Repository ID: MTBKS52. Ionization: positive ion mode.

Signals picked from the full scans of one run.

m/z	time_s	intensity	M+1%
111.006	42	2.8e2	-
413.870	42	1.8e2	-
114.983	42	1.8e2	-
183.958	42	1.4e2	-
201.968	42	1.2e2	-
415.865	42	1.1e2	-
414.871	42	9.3e1	-
182.955	43	4.4e2	-
213.908	43	3.3e2	-
112.003	43	3.0e2	-
254.934	43	2.6e2	-
640.858	43	2.2e2	-
184.957	43	1.8e2	-
225.980	43	1.7e2	-
641.856	43	1.6e2	-
268.940	43	1.6e2	-
128.016	43	1.6e2	-
639.862	43	1.6e2	-
382.918	43	1.6e2	-
670.816	43	1.4e2	-
384.916	43	1.4e2	-
202.965	43	1.3e2	16
642.855	43	1.3e2	-
231.920	43	1.2e2	-
672.813	43	1.1e2	-
383.915	43	9.7e1	-
673.811	43	7.9e1	-
109.995	43	7.9e2	-
223.981	43	4.5e2	-
140.956	43	3.1e2	-
200.965	43	3.0e2	-
669.809	43	1.4e2	-
151.031	43	1.3e2	-
299.893	43	1.2e2	-
214.910	43	1.1e2	-
444.816	43	9.4e1	-
255.938	43	8.7e1	-
410.908	43	8.0e1	-
112.965	44	1.0e2	16
141.958	44	7.9e1	-
322.855	46	3.2e2	-
488.775	46	2.8e2	-
542.710	47	1.2e3	-
458.752	47	9.4e2	-
544.710	47	6.5e2	-
526.738	47	3.4e2	-
274.867	47	2.6e2	-
442.782	47	2.6e2	-
626.673	47	2.1e2	-
710.630	47	1.8e2	-
878.546	47	1.5e2	-
696.656	47	9.1e1	-
190.907	47	9.0e1	-
800.552	47	2.4e2	-
374.797	47	2.0e2	-
700.613	47	1.4e2	-
291.845	47	1.2e2	-
1058.412	47	8.2e1	-
290.833	48	2.5e3	-
206.871	48	1.6e3	-
292.836	48	9.2e2	-
208.877	48	5.8e2	-
632.628	48	3.8e2	-
716.589	48	3.3e2	-
718.588	48	2.5e2	-
124.920	48	2.2e2	-
546.712	48	1.5e2	-
616.655	48	1.4e2	-
964.488	48	1.2e2	-
459.762	48	9.8e1	-
808.517	48	9.7e1	-
462.752	48	8.9e1	-
376.797	48	8.5e1	-
122.917	48	1.1e3	-
214.839	48	1.5e2	-
112.893	49	3.7e2	-
175.114	49	1.2e2	-
185.026	50	4.0e2	-
484.689	50	1.4e2	-
105.109	50	1.0e2	-
148.051	51	7.1e2	-
130.041	51	5.2e2	-
102.051	51	1.9e2	-
310.814	51	1.3e2	-
147.070	52	3.4e2	-
104.066	52	2.3e2	-
149.059	52	9.2e1	-
215.011	52	1.3e2	-
219.019	53	2.2e2	-
104.101	53	2.9e2	-
381.067	54	2.9e2	-
456.106	54	1.3e2	-
293.054	54	5.5e2	-
138.048	54	3.2e2	-
148.055	55	2.9e2	-
265.010	55	9.1e1	-
116.065	56	3.3e2	-
490.163	56	2.3e2	-
161.087	56	1.0e2	-
707.192	56	1.0e2	30
